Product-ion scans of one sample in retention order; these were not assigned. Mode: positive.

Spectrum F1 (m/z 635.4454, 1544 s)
635.442 100
283.264 3
633.455 3
309.279 2
226.951 1

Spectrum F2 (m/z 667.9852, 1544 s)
309.279 100
310.283 27
635.442 12
635.944 10
667.985 5
95.085 5
636.446 5
83.086 4
311.285 4
265.253 4
69.070 4
81.070 4

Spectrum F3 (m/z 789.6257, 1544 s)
789.622 100
670.461 4

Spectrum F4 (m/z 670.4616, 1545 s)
670.463 100
309.280 8
310.283 2
635.442 1

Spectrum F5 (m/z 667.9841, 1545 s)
309.280 100
310.283 19
265.253 5
635.442 5
69.070 4
81.070 3
83.086 3
95.086 3
311.287 3
667.986 3
635.943 3
97.102 2
109.101 2

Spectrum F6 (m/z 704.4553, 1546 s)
670.464 100
670.965 77
671.467 34
671.968 11
635.944 5
635.444 4

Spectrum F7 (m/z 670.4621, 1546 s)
670.463 100
309.279 10
310.283 3
265.253 1

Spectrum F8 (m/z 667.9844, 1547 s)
309.279 100
310.283 24
265.253 5
69.070 5
83.085 5
95.086 4
81.070 3
67.054 3
97.101 3
93.070 2
135.117 2
311.286 2
109.101 2
635.440 2
667.982 2
79.054 2
635.938 2
353.304 1
247.243 1

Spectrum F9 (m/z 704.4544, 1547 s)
670.461 100
670.963 96
671.464 37
671.966 12

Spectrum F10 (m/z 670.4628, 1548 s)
670.463 100
309.279 11
310.283 3
83.086 1
265.253 1

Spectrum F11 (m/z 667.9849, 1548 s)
309.280 100
310.283 24
265.253 5
83.086 4
95.086 4
69.070 4
311.286 3
121.101 3
81.070 3
67.054 2
271.152 2
109.101 2
667.984 2
97.102 2
93.070 2
349.183 1
266.257 1
247.244 1
635.440 1
107.086 1

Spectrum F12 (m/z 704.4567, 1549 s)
670.463 100
670.965 76
671.467 36
671.966 12

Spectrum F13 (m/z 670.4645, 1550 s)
670.463 100
309.280 10
310.283 2
311.288 1

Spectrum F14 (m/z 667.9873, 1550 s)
309.279 100
310.283 22
81.070 5
95.086 4
265.253 4
83.086 4
69.070 4
97.102 3
311.286 2
667.988 2
121.101 2
79.054 2
349.184 2
271.152 2
107.085 2
135.117 2
93.070 1
123.117 1
67.054 1

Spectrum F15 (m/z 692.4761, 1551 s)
692.476 100
657.454 14
657.956 10
309.280 7
658.459 4

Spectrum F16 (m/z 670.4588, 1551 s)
670.463 100
309.279 10
310.283 3

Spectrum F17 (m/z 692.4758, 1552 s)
692.476 100
309.280 6
657.458 6
657.956 4
658.460 2
310.283 2

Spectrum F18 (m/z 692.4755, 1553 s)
692.475 100
309.279 9
657.456 3
657.957 2
310.284 2
658.458 1

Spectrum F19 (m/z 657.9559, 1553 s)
657.956 100
283.263 2
309.280 2

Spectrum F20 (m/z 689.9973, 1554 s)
309.279 100
310.283 28
657.454 11
657.960 8
69.070 4
95.086 4

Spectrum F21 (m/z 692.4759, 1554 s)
692.475 100
309.279 9
310.283 2
657.454 1
657.956 1

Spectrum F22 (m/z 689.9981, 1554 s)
309.279 100
310.282 26
657.455 7
689.996 7
69.070 5
95.086 4
657.957 4
265.253 3

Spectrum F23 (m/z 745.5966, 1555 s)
745.594 100
692.977 3
692.477 3

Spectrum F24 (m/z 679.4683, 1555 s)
679.467 100
677.480 11
309.280 6

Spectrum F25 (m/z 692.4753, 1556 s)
692.476 100
309.279 10
310.283 3
657.454 1

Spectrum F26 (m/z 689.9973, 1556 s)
309.279 100
310.282 20
689.999 4
265.253 3
657.452 3
311.287 3
69.069 3
81.070 2
83.085 2
95.086 2
121.101 2
97.101 2
67.054 2
353.305 2
89.060 2

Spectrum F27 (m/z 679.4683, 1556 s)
679.467 100
677.480 7
309.280 4
283.264 3

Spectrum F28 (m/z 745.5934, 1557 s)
745.593 100
692.476 5
692.975 5

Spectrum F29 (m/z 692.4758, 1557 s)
692.476 100
309.279 10
310.283 2

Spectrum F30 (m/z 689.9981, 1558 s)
309.279 100
310.282 20
689.999 4
265.252 4
311.285 3
69.070 3
95.085 3
81.070 2
657.454 2
349.183 2
83.085 2
97.102 2
353.306 2
93.071 2

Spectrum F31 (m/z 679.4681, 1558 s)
679.468 100
677.479 5
309.281 5
283.264 4

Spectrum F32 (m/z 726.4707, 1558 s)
692.476 100
692.977 84
693.480 39
693.980 12

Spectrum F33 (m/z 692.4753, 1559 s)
692.475 100
309.279 11
310.283 3
69.070 1

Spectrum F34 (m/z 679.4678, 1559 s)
679.468 100
309.280 4
677.484 4
283.263 3
284.267 1

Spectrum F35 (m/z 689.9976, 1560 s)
309.280 100
310.283 24
311.286 4
81.070 4
690.000 4
83.085 3
69.070 3
95.086 3
97.102 3
265.254 3
93.070 2
109.102 2
67.054 2
135.117 2

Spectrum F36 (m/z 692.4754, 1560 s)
692.476 100
309.279 12
310.283 3
95.085 1

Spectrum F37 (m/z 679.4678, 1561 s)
679.469 100
309.279 3
283.264 3
677.483 3
284.266 1

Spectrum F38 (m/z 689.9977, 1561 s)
309.279 100
310.283 23
83.085 6
690.000 5
265.254 4
95.086 4
311.287 4
81.070 3
97.102 3
93.070 3
67.054 3
437.236 2

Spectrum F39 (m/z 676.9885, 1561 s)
283.264 100
309.279 83
284.266 22
310.281 19

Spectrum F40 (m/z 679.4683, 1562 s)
679.468 100
283.264 4
309.279 4
677.479 3
310.281 1
284.267 1

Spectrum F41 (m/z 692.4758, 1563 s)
692.476 100
309.279 8
310.283 2
69.070 1

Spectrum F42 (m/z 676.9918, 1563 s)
283.264 100
309.279 69
284.268 22

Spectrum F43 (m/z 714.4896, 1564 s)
714.490 100
679.468 7
309.280 6
679.970 5
310.284 2
680.471 2

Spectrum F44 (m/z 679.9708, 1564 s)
679.971 100
283.264 3
677.477 3
309.279 2

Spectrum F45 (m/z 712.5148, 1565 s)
309.280 100
679.466 22
679.970 22
310.283 19

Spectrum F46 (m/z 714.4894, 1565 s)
714.490 100
309.279 7
310.283 2
679.469 2
679.970 2
712.512 1

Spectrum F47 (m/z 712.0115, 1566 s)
309.279 100
310.283 31
679.467 12
712.013 10
679.967 10

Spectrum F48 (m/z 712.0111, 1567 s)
309.279 100
310.282 26
712.012 7
265.254 5
95.085 4
67.054 4
69.069 4

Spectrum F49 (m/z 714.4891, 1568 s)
714.489 100
309.280 9
310.283 2
95.085 1

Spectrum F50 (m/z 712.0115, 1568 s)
309.279 100
310.282 19
712.010 9
83.085 5
69.069 5
81.070 4
311.286 3
95.086 3
265.251 3
679.471 3

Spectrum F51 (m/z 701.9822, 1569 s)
701.480 100
701.982 87
701.569 37
700.966 4

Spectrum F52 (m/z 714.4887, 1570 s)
714.489 100
309.279 11
310.283 2

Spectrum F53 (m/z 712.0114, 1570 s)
309.279 100
310.283 20
712.014 7
83.085 5
69.070 4
81.069 3
95.086 3
97.101 3

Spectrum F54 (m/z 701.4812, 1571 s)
701.481 100
283.263 5
309.279 4

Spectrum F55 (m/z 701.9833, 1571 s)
701.983 100
309.279 4

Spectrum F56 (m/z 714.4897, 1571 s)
714.489 100
309.280 11
310.283 3
311.288 1

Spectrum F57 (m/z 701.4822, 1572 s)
701.481 100
283.264 5
309.280 3

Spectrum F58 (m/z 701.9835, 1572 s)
701.983 100
309.281 3

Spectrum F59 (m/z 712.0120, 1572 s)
309.279 100
310.282 21
712.010 8
69.070 4
83.085 4
81.070 3
95.086 3

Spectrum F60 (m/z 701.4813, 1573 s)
701.482 100
283.263 5
309.279 4

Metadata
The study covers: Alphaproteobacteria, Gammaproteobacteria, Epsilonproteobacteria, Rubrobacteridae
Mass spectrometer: maXis
Method: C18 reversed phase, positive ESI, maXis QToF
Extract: acetone extract of biomass
Material: bacterial cells
Dataset: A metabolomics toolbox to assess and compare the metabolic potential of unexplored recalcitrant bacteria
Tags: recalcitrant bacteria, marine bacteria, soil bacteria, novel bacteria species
